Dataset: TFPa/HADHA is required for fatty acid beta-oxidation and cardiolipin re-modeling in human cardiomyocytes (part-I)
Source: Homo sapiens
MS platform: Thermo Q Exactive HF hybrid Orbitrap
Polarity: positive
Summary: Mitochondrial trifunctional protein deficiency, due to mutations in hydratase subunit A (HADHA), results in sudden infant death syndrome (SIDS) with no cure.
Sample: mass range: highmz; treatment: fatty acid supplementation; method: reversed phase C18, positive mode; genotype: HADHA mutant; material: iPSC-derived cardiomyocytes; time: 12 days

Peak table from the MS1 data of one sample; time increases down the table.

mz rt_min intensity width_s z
1588.131 4.91 2.5e6 5 -
1566.376 4.91 1.8e6 4 1
1562.110 4.91 1.5e6 5 1
1506.086 4.91 1.3e6 8 -
1490.328 4.91 1.0e6 2 1
1638.143 4.91 9.0e5 3 1
1961.881 4.91 8.6e5 5 1
1988.899 4.91 7.8e5 2 -
1677.099 4.91 7.4e5 4 1
1937.376 4.91 7.1e5 4 1
1584.146 4.91 6.9e5 4 1
1949.383 4.91 6.8e5 3 2
1564.621 4.91 6.4e5 5 -
1566.447 4.91 6.3e5 3 -
1948.876 4.91 5.9e5 4 1
1947.392 4.91 5.9e5 2 1
1937.878 4.91 5.2e5 3 -
1955.899 4.91 5.1e5 3 -
1458.130 4.91 5.1e5 2 -
1551.113 4.92 1.1e6 6 -
1525.166 4.93 5.2e5 2 1
1589.133 4.93 2.6e6 5 -
1516.131 4.95 1.3e8 5 1
1538.112 4.95 3.6e6 3 1
1642.181 4.95 2.0e6 5 1
1475.151 4.95 1.9e6 3 1
1516.350 4.95 1.3e6 5 1
1552.626 4.95 5.4e5 5 2
1255.788 4.96 2.0e6 3 1
1448.077 4.96 1.5e6 4 1
1555.140 4.96 5.8e5 3 -
1277.770 4.96 5.6e5 3 1
1543.150 4.99 3.2e7 5 1
1498.084 4.99 6.1e6 5 1
1552.043 4.99 9.9e5 3 1
1569.165 5.00 4.4e7 3 1
1524.099 5.00 1.6e7 3 1
1593.166 5.00 1.3e7 6 1
1504.132 5.00 6.2e6 3 1
1619.182 5.00 5.8e6 4 1
1480.034 5.00 5.1e6 2 1
1472.067 5.00 2.5e6 3 1
1478.117 5.00 2.3e6 5 1
1546.068 5.00 2.1e6 5 -
1528.035 5.00 1.5e6 3 1
1460.067 5.00 1.0e6 3 1
1502.016 5.00 1.0e6 3 1
1452.100 5.00 8.1e5 3 1
1578.059 5.00 7.4e5 8 -
1668.198 5.00 6.5e5 3 1
1568.341 5.00 6.1e5 2 -
1568.268 5.00 5.9e5 2 1
1532.093 5.00 5.4e5 3 -
1506.048 5.04 2.4e6 3 1
1456.036 5.04 1.2e6 4 1
1486.085 5.04 8.8e5 3 1
1579.068 5.04 7.9e5 9 -
1532.072 5.06 2.0e7 3 1
1554.056 5.06 2.7e6 6 1
1655.110 5.06 2.1e6 4 1
1574.133 5.07 5.8e6 5 1
1600.153 5.07 2.2e6 6 1
1550.142 5.08 2.6e7 4 1
1482.053 5.08 3.1e6 5 1
1512.135 5.08 2.5e6 3 1
1558.085 5.08 1.9e6 3 1
1572.089 5.08 1.4e6 6 -
1534.136 5.10 4.8e6 2 1
1514.063 5.10 2.5e6 4 1
1501.112 5.10 2.2e6 4 -
1530.150 5.10 2.1e6 4 1
1516.111 5.10 9.8e5 2 -
1464.037 5.10 7.6e5 3 1
1506.078 5.10 6.7e5 2 -
1576.160 5.11 5.9e6 6 1
1558.137 5.11 3.1e6 3 -
1604.086 5.11 1.8e6 3 1
1209.782 5.11 1.5e6 4 1
1622.130 5.11 9.9e5 2 1
1586.073 5.11 9.8e5 3 1
1582.089 5.11 9.3e5 5 1
1599.138 5.11 7.8e5 4 -
1562.066 5.11 6.8e5 3 1
1631.116 5.11 6.8e5 4 -
1540.095 5.11 6.3e5 4 -
1561.147 5.11 5.9e5 3 -
1584.173 5.15 2.8e6 3 1
1595.181 5.15 2.6e6 5 1
1652.107 5.15 1.7e6 4 1
1580.079 5.15 1.5e6 5 1
1626.185 5.15 1.4e6 3 1
1235.798 5.15 1.4e6 4 1
1557.079 5.15 1.0e6 3 -
1676.108 5.15 9.3e5 4 1
1508.121 5.15 8.2e5 3 -
1628.091 5.15 6.9e5 4 1
1648.154 5.15 5.6e5 3 1
1602.184 5.15 5.2e6 3 1
1560.174 5.17 2.2e6 4 1
1536.174 5.20 2.3e6 3 1
1510.152 5.20 1.1e6 4 1
1628.200 5.20 1.1e6 3 1
1283.795 5.20 5.8e5 3 1
1486.158 5.20 5.2e5 4 1
1553.170 5.21 3.4e6 4 -
1562.188 5.21 2.5e6 3 1
1261.813 5.21 2.4e6 4 1
1729.142 5.21 6.7e5 3 1
1587.190 5.21 6.4e5 3 -
1644.193 5.22 1.3e6 5 1
1654.213 5.22 1.1e6 3 1
1681.126 5.22 7.6e5 4 1
1499.188 5.22 7.3e5 3 1
1578.183 5.23 8.8e6 4 1
1588.203 5.23 3.3e6 3 1
1502.151 5.23 8.9e5 4 1
1655.109 5.23 5.8e5 4 1
1539.176 5.23 5.5e5 8 1
1515.183 5.24 4.7e6 3 1
1525.204 5.24 4.3e6 3 1
1568.161 5.24 3.8e6 4 1
1670.209 5.24 1.7e6 4 1
1497.133 5.24 9.9e5 3 1
1550.116 5.24 9.7e5 3 1
1699.169 5.24 7.1e5 4 1
1584.133 5.24 6.9e5 4 1
1725.190 5.24 5.1e5 3 1
1594.177 5.25 1.7e7 4 1
1604.197 5.25 1.5e7 3 1
1541.198 5.25 1.4e7 3 1
1639.113 5.25 2.7e6 3 1
1613.097 5.25 2.7e6 3 1
1462.204 5.25 2.2e6 3 1
1477.103 5.25 6.6e5 2 1
1508.104 5.26 1.0e7 4 1
1455.125 5.26 9.9e6 4 1
1490.056 5.26 5.0e6 3 1
1556.096 5.26 1.5e6 3 1
1562.070 5.26 7.1e5 2 1
1442.097 5.26 5.5e5 3 1
1471.031 5.26 9.6e5 3 1
1448.047 5.27 6.9e7 3 1
1534.120 5.27 5.8e7 4 1
1620.192 5.27 3.9e7 4 1
1554.180 5.27 2.6e6 7 1
1466.056 5.27 2.0e6 3 1
1529.171 5.28 4.8e6 3 1
1539.073 5.28 6.5e5 5 -
1544.161 5.29 1.1e8 3 1
1458.089 5.29 9.5e7 3 1
1564.092 5.29 2.1e7 3 1
1518.146 5.29 1.7e7 3 1
1474.060 5.29 1.3e7 4 1
1465.167 5.29 9.8e6 3 1
1560.134 5.29 5.6e6 5 1
1478.154 5.29 4.0e6 3 1
1516.071 5.29 3.7e6 3 1
1650.161 5.29 2.4e6 4 1
1646.205 5.29 1.8e6 8 1
1480.065 5.29 1.4e6 3 1
1514.149 5.29 7.0e5 2 -
1482.151 5.29 5.1e5 3 -
1589.097 5.30 6.6e5 3 -
1468.131 5.31 4.2e8 4 1
1574.132 5.31 2.2e7 4 1
1526.112 5.31 8.5e6 4 1
1680.139 5.31 4.9e6 4 1
1468.342 5.31 3.6e6 4 1
1599.134 5.31 1.9e6 3 -
1468.408 5.31 1.7e6 3 1
1632.119 5.31 1.6e6 4 1
1676.175 5.31 7.6e5 4 1
1608.118 5.31 7.2e5 3 1
1468.471 5.31 7.2e5 3 1
1490.114 5.32 1.8e6 4 1
1896.914 5.32 6.9e5 5 -
1705.141 5.32 6.8e5 4 1
1484.103 5.33 9.1e7 4 1
1570.176 5.33 4.3e7 4 1
1590.107 5.33 1.6e7 4 1
1542.084 5.33 2.8e6 3 1
1506.076 5.33 1.7e6 3 1
1504.155 5.33 1.1e6 5 -
1896.396 5.33 7.4e5 4 1
1500.076 5.34 1.9e7 3 1
1586.150 5.34 5.1e6 3 1
1615.112 5.34 2.0e6 4 1
1672.220 5.34 1.1e6 3 1
1517.122 5.35 8.6e5 1 -
1494.146 5.36 1.7e8 3 1
1494.365 5.36 1.4e6 3 1
1532.093 5.36 8.2e5 2 1
1510.120 5.36 7.3e7 3 1
1596.192 5.36 1.9e7 3 1
1625.155 5.36 2.2e6 2 1
1434.084 5.36 6.4e5 4 1
1600.148 5.37 1.8e7 4 1
1899.944 5.37 7.8e5 2 1
1580.160 5.37 7.5e5 1 -
1902.429 5.37 5.1e5 4 -
1520.163 5.38 7.7e8 4 1
1520.392 5.38 4.6e6 5 1
1519.932 5.38 4.6e6 4 1
1542.145 5.38 4.1e6 4 1
1539.141 5.38 1.0e6 3 -
1532.651 5.38 8.1e5 4 -
1519.866 5.39 1.8e6 4 1
1901.457 5.39 1.3e6 3 -
1450.282 5.39 7.9e5 4 -
1522.459 5.39 7.2e5 4 -
1492.122 5.39 6.5e5 5 -
1940.439 5.39 5.5e5 4 1
1461.105 5.40 2.9e6 4 1
1956.431 5.40 1.1e6 5 -
1505.148 5.40 9.6e5 7 1
1910.925 5.40 9.6e5 4 2
1477.104 5.40 6.9e5 4 -
1915.433 5.40 6.3e5 3 2
1919.926 5.40 5.8e5 4 1
1550.132 5.41 3.4e7 4 1
1531.652 5.41 1.2e6 4 2
1555.180 5.41 9.8e5 4 -
1929.918 5.41 6.5e5 2 2
1919.420 5.41 6.1e5 3 -
1954.921 5.41 5.4e5 4 2
1520.337 5.42 6.4e6 2 1
1630.116 5.42 1.5e6 4 1
1955.933 5.42 9.5e5 5 1
1943.922 5.42 8.2e5 3 1
1943.433 5.42 7.9e5 3 -
1945.423 5.42 7.1e5 4 1
1932.924 5.42 5.6e5 4 -
1570.177 5.43 9.7e7 2 1
1528.129 5.43 1.9e7 3 1
1581.111 5.43 6.8e6 3 1
1541.095 5.43 3.4e6 4 1
1502.110 5.43 1.5e6 5 1
1571.289 5.43 1.2e6 2 -
1569.166 5.43 1.0e6 6 -
1533.093 5.43 6.9e5 3 1
1593.142 5.43 6.5e5 2 -
1546.177 5.44 1.4e8 3 1
1558.098 5.44 7.3e6 3 1
1546.401 5.44 1.3e6 4 1
1958.437 5.44 6.5e5 3 -
1596.192 5.46 1.4e8 3 1
1620.191 5.46 2.9e7 3 1
1554.146 5.46 2.3e7 5 1
1576.147 5.46 1.5e7 4 1
1538.144 5.46 8.2e6 8 1
1646.207 5.46 6.2e6 3 1
1626.155 5.46 2.8e6 5 1
1519.087 5.46 2.6e6 4 -
1597.307 5.46 2.1e6 3 -
1596.426 5.46 1.3e6 3 1
1608.113 5.46 1.0e6 4 1
1957.934 5.46 7.6e5 3 1
1969.940 5.46 6.5e5 4 -
1968.442 5.46 6.0e5 3 1
1572.192 5.46 1.8e8 5 1
1562.136 5.46 3.7e6 6 -
1572.424 5.46 1.6e6 5 1
1594.175 5.46 1.6e6 4 1
1568.160 5.46 1.2e6 6 -
1618.172 5.46 1.0e6 3 1
1281.839 5.46 7.9e5 4 1
1651.161 5.46 7.0e5 3 1
1971.934 5.46 6.9e5 4 -
1983.934 5.47 5.1e5 4 -
1672.225 5.48 8.2e5 4 1
1604.160 5.50 4.1e6 4 1
1606.192 5.50 1.8e6 9 1
1519.209 5.50 1.5e6 3 -
1525.137 5.50 1.1e6 4 1
1580.170 5.51 2.6e7 5 1
1536.135 5.51 1.0e7 5 1
1588.129 5.51 7.7e6 3 1
1584.109 5.51 5.7e6 4 1
1544.102 5.51 5.2e6 4 1
1510.110 5.51 3.7e6 6 -
1563.143 5.51 2.9e6 10 -
1649.227 5.51 2.6e6 7 1
1540.084 5.51 2.1e6 4 -
1630.191 5.51 1.6e6 3 1
1534.184 5.51 1.5e6 4 1
1610.123 5.51 1.2e6 4 1
1518.082 5.51 9.3e5 11 -
1634.134 5.51 8.8e5 5 1
1532.099 5.51 6.4e5 2 1
1660.148 5.51 5.5e5 3 1
1500.080 5.53 1.4e6 4 1
1566.102 5.54 6.2e5 6 1
1468.072 5.55 3.5e6 3 1
1504.133 5.57 1.5e7 4 1
1478.116 5.57 3.6e6 4 1
1600.218 5.57 3.4e6 4 1
1526.113 5.57 2.2e6 3 1
1607.218 5.57 1.8e6 4 1
1458.052 5.57 1.7e6 3 1
1444.073 5.57 1.3e6 4 1
1283.819 5.57 5.9e5 4 1
1436.067 5.57 1.2e7 3 1
1530.147 5.57 4.3e6 8 1
1508.081 5.57 3.6e6 5 1
1494.083 5.57 2.5e6 4 1
1456.072 5.57 1.1e6 3 1
1524.137 5.57 9.0e5 3 1
1305.800 5.57 5.4e5 3 1
1486.090 5.60 1.9e7 4 1
1544.100 5.61 3.2e6 3 1
1506.074 5.61 1.7e6 3 1
1608.113 5.61 9.7e5 5 1
1558.084 5.62 5.2e6 5 1
1462.089 5.62 3.8e6 6 1
1536.099 5.63 9.4e7 3 1
1512.100 5.63 6.5e7 3 1
1562.114 5.63 1.1e7 4 1
1556.164 5.63 6.1e6 9 -
1520.099 5.63 3.5e6 3 1
1583.171 5.63 1.8e6 3 -
1588.157 5.63 1.7e6 4 -
1919.366 5.63 9.7e5 4 2
1542.148 5.63 9.4e5 4 1
1536.323 5.63 8.9e5 3 1
1908.872 5.63 7.8e5 3 1
1908.373 5.63 7.4e5 4 1
1896.370 5.63 6.7e5 3 -
1896.877 5.63 6.4e5 3 -
1512.319 5.63 6.1e5 3 1
1630.180 5.63 6.1e5 6 1
1482.086 5.63 5.2e5 3 1
1907.868 5.65 8.8e5 4 -
1895.867 5.65 5.5e5 5 -
1488.099 5.66 1.9e7 4 1
1534.086 5.66 3.7e6 4 1
1588.131 5.66 1.6e6 2 1
1511.086 5.66 1.2e6 3 -
1506.154 5.66 6.6e5 2 -
1607.190 5.67 1.1e6 3 -
1464.157 5.67 2.5e6 3 1
1285.811 5.69 3.7e6 4 1
1263.830 5.70 3.0e7 4 1
1532.200 5.70 5.0e6 4 1
1237.813 5.70 4.8e6 4 1
1557.174 5.70 4.7e6 8 -
1245.818 5.70 2.7e6 4 1
1606.212 5.70 2.2e6 3 1
1574.190 5.70 1.5e6 4 1
1440.174 5.70 1.4e6 3 1
1514.150 5.70 1.2e6 6 -
1515.178 5.70 9.9e5 2 -
1634.245 5.70 9.7e5 4 1
1648.223 5.70 8.9e5 3 1
1632.214 5.70 6.5e5 9 1
1259.796 5.70 6.0e5 5 1
1543.216 5.70 5.4e5 4 1
1472.142 5.72 6.5e6 4 1
1624.224 5.72 4.7e6 4 1
1588.161 5.72 2.3e6 4 1
1538.150 5.72 2.2e6 4 1
1490.167 5.72 1.3e6 4 1
1470.090 5.72 1.2e6 4 1
1527.156 5.72 1.1e6 4 -
1504.109 5.73 5.9e7 3 1
1564.166 5.73 2.8e7 4 1
1558.214 5.73 9.5e6 4 1
1496.108 5.73 9.2e6 4 1
1546.155 5.73 3.7e6 4 1
1528.100 5.73 3.3e6 4 1
1520.101 5.73 3.2e6 5 1
1466.186 5.73 2.2e6 4 1
1989.364 5.73 1.6e6 4 1
1540.195 5.73 1.4e6 3 1
1572.169 5.73 1.2e6 4 1
1583.213 5.73 1.0e6 4 -
1542.106 5.73 9.2e5 6 1
1498.158 5.74 2.3e7 5 1
1594.138 5.74 6.2e6 4 1
1478.093 5.74 4.0e6 4 1
1526.087 5.74 1.2e6 4 1
1495.213 5.74 1.2e6 4 -
1587.139 5.74 9.2e5 4 -
1492.205 5.77 6.5e6 5 1
1522.120 5.77 3.2e6 6 -
1516.203 5.77 8.8e5 7 -
1530.124 5.78 1.2e7 3 1
1590.183 5.78 6.4e6 3 1
1524.174 5.78 5.9e6 3 1
1584.230 5.78 3.7e6 3 1
1650.240 5.78 1.1e6 3 1
1547.137 5.78 9.9e5 3 -
1552.098 5.78 7.6e5 3 1
1612.155 5.78 6.9e5 3 1
1620.154 5.79 2.1e6 3 1
1556.140 5.79 6.2e6 3 1
1616.202 5.79 3.8e6 3 1
1676.257 5.79 7.2e5 3 1
1550.181 5.79 6.8e5 4 -
1638.176 5.79 5.2e5 6 1
1578.117 5.80 8.0e5 3 1
